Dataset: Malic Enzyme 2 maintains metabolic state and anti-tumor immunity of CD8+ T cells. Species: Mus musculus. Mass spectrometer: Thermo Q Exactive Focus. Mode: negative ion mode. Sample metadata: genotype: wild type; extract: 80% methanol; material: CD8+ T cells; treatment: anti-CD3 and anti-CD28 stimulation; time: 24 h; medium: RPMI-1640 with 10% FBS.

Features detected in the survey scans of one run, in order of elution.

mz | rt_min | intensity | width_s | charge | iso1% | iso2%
157.908 | 3.61 | 2.2e5 | 7 | 1 | 17 | 30
208.935 | 3.63 | 2.5e5 | 15 | - | - | -
195.976 | 3.64 | 3.7e5 | 5 | - | - | -
142.973 | 3.66 | 4.0e5 | 5 | - | - | -
195.976 | 3.72 | 6.0e5 | 5 | - | - | -
106.041 | 3.83 | 1.2e6 | 4 | - | - | -
83.025 | 3.83 | 8.9e5 | 4 | - | - | -
106.041 | 4.00 | 1.0e6 | 6 | - | - | -
248.080 | 4.21 | 1.0e6 | 23 | 2 | 27 | -
70.946 | 4.23 | 2.0e6 | 29 | - | - | -
497.168 | 4.23 | 1.9e5 | 25 | - | - | -
179.989 | 4.32 | 2.8e5 | 241 | - | - | -
598.975 | 4.32 | 1.5e5 | 47 | - | - | -
241.073 | 4.35 | 2.4e5 | 26 | - | - | -
784.007 | 4.37 | 1.8e5 | 8 | - | - | -
106.041 | 4.43 | 1.7e6 | 3 | - | - | -
83.025 | 4.43 | 8.1e5 | 4 | - | - | -
109.041 | 4.43 | 1.9e5 | 8 | - | - | -
694.988 | 4.52 | 1.3e5 | 11 | - | - | -
279.926 | 4.61 | 1.5e5 | 24 | - | - | -
892.566 | 4.61 | 1.5e5 | 13 | 1 | 64 | 43
696.984 | 4.61 | 1.3e5 | 34 | - | - | -
83.025 | 4.64 | 7.8e5 | 7 | - | - | -
106.041 | 4.66 | 1.1e6 | 3 | - | - | -
866.551 | 4.66 | 2.0e5 | 14 | 1 | 53 | -
868.567 | 4.69 | 2.0e5 | 15 | 1 | 66 | -
844.545 | 4.70 | 2.4e5 | 12 | 1 | 45 | -
866.593 | 4.72 | 3.1e5 | 15 | 1 | 50 | -
325.185 | 4.73 | 3.9e5 | 257 | - | - | -
840.534 | 4.73 | 3.6e5 | 15 | 1 | 57 | -
864.578 | 4.73 | 1.4e5 | 13 | 1 | 67 | -
842.550 | 4.75 | 8.7e5 | 16 | 1 | 53 | -
844.566 | 4.76 | 4.4e5 | 16 | 1 | 50 | 32
868.609 | 4.76 | 1.9e5 | 16 | 1 | 58 | -
767.544 | 4.78 | 1.3e5 | 16 | - | - | -
816.534 | 4.79 | 1.8e6 | 14 | 1 | 52 | 31
814.518 | 4.79 | 2.1e5 | 13 | 1 | 52 | -
840.578 | 4.82 | 6.1e5 | 13 | 1 | 52 | -
766.541 | 4.82 | 2.6e5 | 15 | - | - | -
802.554 | 4.84 | 1.4e5 | 14 | 1 | 53 | -
842.590 | 4.87 | 1.4e5 | 15 | - | - | -
106.041 | 4.88 | 1.4e6 | 6 | - | - | -
83.025 | 4.88 | 8.2e5 | 7 | - | - | -
818.551 | 4.90 | 3.4e5 | 13 | 1 | 47 | -
839.659 | 4.93 | 1.4e5 | 28 | - | - | -
311.169 | 4.96 | 3.4e5 | 252 | - | - | -
816.577 | 4.98 | 1.9e5 | 14 | 1 | 50 | -
501.309 | 4.98 | 1.4e5 | 24 | - | - | -
792.533 | 5.01 | 5.8e5 | 13 | 1 | 54 | 33
794.550 | 5.02 | 3.5e5 | 15 | 1 | 40 | -
766.518 | 5.05 | 3.9e5 | 15 | 1 | 55 | 38
790.562 | 5.05 | 1.5e5 | 16 | - | - | -
697.650 | 5.07 | 1.7e5 | 46 | - | - | -
608.327 | 5.10 | 1.4e5 | 9 | - | - | -
838.328 | 5.11 | 1.4e5 | 13 | - | - | -
890.759 | 5.14 | 1.6e5 | 37 | - | - | -
696.984 | 5.14 | 1.4e5 | 48 | - | - | -
106.041 | 5.16 | 7.5e5 | 5 | - | - | -
111.020 | 5.19 | 1.4e5 | 123 | - | - | -
333.958 | 5.19 | 1.4e5 | 18 | - | - | -
733.333 | 5.19 | 1.4e5 | 27 | - | - | -
879.003 | 5.24 | 1.4e5 | 5 | 2 | 90 | -
106.041 | 5.25 | 6.1e5 | 4 | - | - | -
865.008 | 5.25 | 1.8e5 | 29 | - | - | -
836.344 | 5.25 | 1.4e5 | 34 | - | - | -
695.669 | 5.27 | 1.5e5 | 32 | - | - | -
657.336 | 5.31 | 1.4e5 | 38 | - | - | -
863.012 | 5.31 | 1.4e5 | 16 | - | - | -
849.761 | 5.33 | 1.7e5 | 14 | - | - | -
893.251 | 5.33 | 1.5e5 | 66 | - | - | -
840.246 | 5.34 | 1.6e5 | 51 | - | - | -
767.656 | 5.34 | 1.5e5 | 5 | - | - | -
461.659 | 5.34 | 1.3e5 | 51 | - | - | -
106.041 | 5.36 | 8.7e5 | 5 | - | - | -
83.025 | 5.36 | 7.1e5 | 4 | - | - | -
624.996 | 5.36 | 1.7e5 | 85 | - | - | -
519.322 | 5.37 | 1.6e5 | 53 | - | - | -
213.012 | 5.39 | 3.7e5 | 37 | - | - | -
839.659 | 5.39 | 1.5e5 | 13 | - | - | -
787.668 | 5.40 | 1.5e5 | 68 | - | - | -
501.309 | 5.40 | 1.4e5 | 25 | - | - | -
799.344 | 5.42 | 1.5e5 | 25 | - | - | -
866.007 | 5.43 | 1.5e5 | 83 | 2 | 89 | -
624.663 | 5.45 | 1.8e5 | 45 | - | - | -
927.012 | 5.49 | 1.3e5 | 47 | - | - | -
643.662 | 5.51 | 1.7e5 | 17 | - | - | -
784.506 | 5.59 | 1.4e5 | 14 | - | - | -
783.506 | 5.62 | 1.7e5 | 24 | - | - | -
981.347 | 5.62 | 1.4e5 | 32 | - | - | -
657.336 | 5.62 | 1.4e5 | 12 | - | - | -
106.041 | 5.63 | 6.9e5 | 14 | - | - | -
902.765 | 5.63 | 1.6e5 | 7 | - | - | -
879.758 | 5.66 | 1.9e5 | 21 | - | - | -
146.961 | 5.66 | 1.5e5 | 277 | - | - | -
818.343 | 5.66 | 1.3e5 | 11 | - | - | -
782.009 | 5.68 | 1.6e5 | 36 | 2 | 69 | -
873.674 | 5.68 | 1.5e5 | 7 | - | - | -
444.657 | 5.69 | 3.4e5 | 135 | - | - | -
892.753 | 5.71 | 1.4e5 | 55 | - | - | -
879.499 | 5.71 | 1.4e5 | 30 | - | - | -
